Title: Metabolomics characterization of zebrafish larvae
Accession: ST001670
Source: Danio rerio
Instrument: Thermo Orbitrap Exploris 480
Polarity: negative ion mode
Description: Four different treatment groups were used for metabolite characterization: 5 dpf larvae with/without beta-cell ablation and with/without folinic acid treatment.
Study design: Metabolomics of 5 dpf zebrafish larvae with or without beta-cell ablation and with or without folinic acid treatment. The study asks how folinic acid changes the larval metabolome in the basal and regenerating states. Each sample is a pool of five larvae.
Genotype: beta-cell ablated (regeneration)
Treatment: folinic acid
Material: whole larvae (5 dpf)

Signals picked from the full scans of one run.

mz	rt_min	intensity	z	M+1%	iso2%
172.958	4.69	3.6e5	-	-	-
303.003	4.69	3.1e5	1	9	-
85.030	4.69	2.7e5	-	-	-
845.544	4.69	2.7e5	1	47	-
293.176	4.69	2.6e5	-	-	-
254.016	4.69	2.3e5	-	-	-
196.045	4.69	2.2e5	-	-	-
194.906	4.69	2.1e5	-	-	-
151.040	4.69	1.9e5	-	-	-
189.034	4.69	1.8e5	-	-	-
234.026	4.69	1.4e5	-	-	-
315.003	4.69	1.3e5	-	-	-
73.522	4.69	1.2e5	-	-	-
480.119	4.69	1.1e5	-	-	-
376.088	4.69	1.0e5	-	-	-
428.049	4.69	9.7e4	-	-	-
591.181	4.69	9.5e4	-	-	-
607.419	4.69	9.4e4	1	43	-
468.101	4.69	9.3e4	-	-	-
303.053	4.69	9.2e4	-	-	-
237.055	4.69	9.1e4	-	-	-
760.491	4.69	8.4e4	-	-	-
862.560	4.69	7.9e4	-	-	-
486.111	4.69	7.5e4	-	-	-
222.063	4.69	7.4e4	-	-	-
563.312	4.69	6.9e4	-	-	-
149.994	4.69	6.5e4	-	-	-
206.068	4.69	6.2e4	-	-	-
564.344	4.69	6.1e4	-	-	-
297.244	4.69	6.0e4	-	-	-
300.987	4.70	1.2e5	-	-	-
232.925	4.70	1.1e5	-	-	-
269.106	4.70	8.3e4	-	-	-
189.004	4.70	7.1e4	-	-	-
154.947	4.70	6.5e4	-	-	-
237.025	4.72	7.9e4	-	-	-
173.009	4.73	5.3e5	1	8	-
126.965	4.73	5.0e5	-	-	-
142.999	4.73	2.1e5	-	-	-
295.067	4.73	1.2e5	-	-	-
377.055	4.73	9.2e4	-	-	-
849.547	4.73	8.6e4	-	-	-
117.019	4.73	7.1e4	-	-	-
219.015	4.73	7.0e4	-	-	-
202.091	4.73	6.1e4	-	-	-
105.017	4.74	8.2e4	-	-	-
85.004	4.75	6.5e5	-	-	-
99.009	4.76	6.0e5	1	5	-
80.965	4.78	5.9e5	-	-	-
837.525	4.78	1.0e5	-	-	-
88.004	4.79	3.6e5	-	-	-
80.965	4.82	3.3e5	-	-	-
99.009	4.84	5.6e5	-	-	-
79.030	4.84	4.5e5	-	-	-
116.929	4.84	4.2e5	-	-	-
172.098	4.84	1.9e5	-	-	-
131.035	4.84	1.2e5	-	-	-
200.998	4.87	9.3e4	-	-	-
103.015	4.87	7.6e4	-	-	-
343.098	4.87	6.3e4	-	-	-
109.986	4.89	9.5e4	-	-	-
85.004	4.92	6.4e5	1	3	-
280.105	4.94	7.1e5	1	12	-
99.009	4.94	5.2e5	-	-	-
324.060	4.94	4.9e5	-	-	-
150.067	4.94	3.8e5	-	-	-
278.090	4.94	3.1e5	-	-	-
349.098	4.94	1.4e5	-	-	-
133.060	4.94	1.3e5	-	-	-
263.140	4.94	1.3e5	1	17	-
762.577	4.94	1.1e5	1	44	-
149.064	4.94	9.9e4	-	-	-
293.151	4.94	8.4e4	1	27	-
601.393	4.94	7.7e4	-	-	-
194.906	4.95	1.3e5	-	-	-
127.001	4.95	9.8e4	-	-	-
164.035	4.98	8.5e4	-	-	-
872.564	4.99	2.1e5	-	-	-
111.020	4.99	7.4e4	-	-	-
161.017	4.99	7.3e4	-	-	-
323.062	4.99	7.0e4	-	-	-
88.004	5.00	3.8e5	-	-	-
155.010	5.00	1.3e5	-	-	-
162.021	5.01	4.1e5	-	-	-
79.030	5.03	3.9e5	-	-	-
146.035	5.03	6.1e4	-	-	-
202.091	5.03	5.9e4	-	-	-
117.028	5.04	1.0e5	-	-	-
888.575	5.04	8.6e4	-	-	-
85.004	5.08	5.8e5	-	-	-
116.929	5.08	4.2e5	-	-	-
171.066	5.08	3.7e5	-	-	-
871.560	5.08	3.2e5	-	-	-
600.390	5.08	2.2e5	-	-	-
874.560	5.08	1.8e5	1	59	-
602.387	5.08	7.9e4	-	-	-
257.206	5.08	6.4e4	-	-	-
787.511	5.10	1.7e5	-	-	-
134.047	5.16	5.0e5	-	-	-
116.929	5.16	4.1e5	-	-	-
88.004	5.16	3.7e5	-	-	-
786.508	5.16	2.7e5	-	-	-
143.046	5.18	1.2e5	-	-	-
227.104	5.18	7.2e4	-	-	-
220.065	5.18	6.4e4	-	-	-
194.906	5.19	1.1e5	-	-	-
85.004	5.20	6.6e5	-	-	-
79.030	5.24	5.1e5	-	-	-
99.009	5.24	3.2e5	-	-	-
202.091	5.25	6.2e4	-	-	-
171.008	5.27	1.9e5	-	-	-
181.072	5.27	1.6e5	-	-	-
107.054	5.27	1.4e5	-	-	-
173.005	5.27	9.2e4	-	-	-
293.052	5.27	6.9e4	-	-	-
143.033	5.28	4.0e5	-	-	-
116.929	5.28	3.9e5	-	-	-
744.566	5.28	3.2e5	-	-	-
747.565	5.28	1.5e5	-	-	-
99.030	5.28	1.3e5	-	-	-
143.039	5.28	1.2e5	-	-	-
171.043	5.28	1.0e5	-	-	-
180.013	5.28	8.0e4	-	-	-
136.028	5.28	7.7e4	-	-	-
180.034	5.30	1.3e5	-	-	-
143.039	5.31	1.2e5	-	-	-
235.046	5.35	2.9e5	-	-	-
330.061	5.35	1.6e5	-	-	-
748.568	5.35	1.2e5	-	-	-
141.989	5.35	9.1e4	-	-	-
182.075	5.35	8.9e4	-	-	-
362.072	5.35	8.4e4	-	-	-
113.989	5.35	6.4e4	-	-	-
352.043	5.35	6.3e4	-	-	-
85.004	5.36	6.9e5	-	-	-
589.176	5.37	3.6e5	1	26	-
178.072	5.37	2.5e5	-	-	-
261.128	5.37	2.2e5	1	16	-
220.084	5.37	1.8e5	-	-	-
745.569	5.37	1.6e5	-	-	-
279.039	5.37	1.2e5	-	-	-
761.581	5.37	1.2e5	-	-	-
314.208	5.37	1.1e5	-	-	-
195.087	5.37	8.8e4	-	-	-
252.063	5.37	8.0e4	-	-	-
216.053	5.37	7.7e4	-	-	-
202.066	5.37	6.0e4	-	-	-
116.929	5.38	4.3e5	-	-	-
290.063	5.38	1.3e5	-	-	-
136.892	5.38	8.5e4	-	-	-
73.030	5.39	2.8e5	-	-	-
89.007	5.40	1.7e5	-	-	-
215.073	5.41	7.4e4	-	-	-
305.070	5.41	7.2e4	-	-	-
201.058	5.46	3.1e5	1	14	-
200.061	5.46	8.2e4	-	-	-
225.063	5.46	6.9e4	-	-	-
79.030	5.47	5.3e5	-	-	-
471.149	5.48	6.8e5	1	20	-
469.134	5.48	2.3e5	-	-	-
529.155	5.48	2.0e5	1	37	-
232.925	5.48	1.4e5	-	-	-
297.059	5.48	9.5e4	-	-	-
300.092	5.48	8.0e4	-	-	-
294.038	5.49	9.8e4	-	-	-
85.004	5.50	6.3e5	-	-	-
243.062	5.50	3.6e5	1	15	-
192.053	5.50	1.3e5	-	-	-
299.075	5.50	1.1e5	-	-	-
90.028	5.53	6.5e5	-	-	-
236.063	5.53	3.5e5	-	-	-
99.009	5.53	2.6e5	-	-	-
89.021	5.53	1.4e5	-	-	-
307.067	5.53	1.3e5	-	-	-
89.028	5.53	1.1e5	-	-	-
234.048	5.53	9.3e4	-	-	-
204.068	5.53	6.3e4	-	-	-
263.041	5.54	6.2e4	-	-	-
272.056	5.55	3.4e5	1	11	-
186.046	5.55	2.6e5	-	-	-
190.052	5.55	2.2e5	-	-	-
344.118	5.55	1.2e5	-	-	-
253.083	5.55	1.1e5	-	-	-
235.109	5.55	9.4e4	-	-	-
191.045	5.55	7.6e4	-	-	-
254.087	5.56	4.6e5	-	-	-
326.111	5.56	3.1e5	-	-	-
825.547	5.56	2.4e5	-	-	-
95.025	5.56	2.4e5	-	-	-
281.051	5.56	1.9e5	-	-	-
235.060	5.56	1.8e5	-	-	-
264.074	5.56	1.4e5	-	-	-
333.094	5.56	1.1e5	-	-	-
297.092	5.56	7.1e4	-	-	-
348.092	5.57	2.3e5	-	-	-
91.031	5.57	1.2e5	-	-	-
252.074	5.57	1.1e5	-	-	-
318.082	5.57	7.3e4	-	-	-
553.152	5.57	7.1e4	-	-	-
533.176	5.57	6.4e4	-	-	-
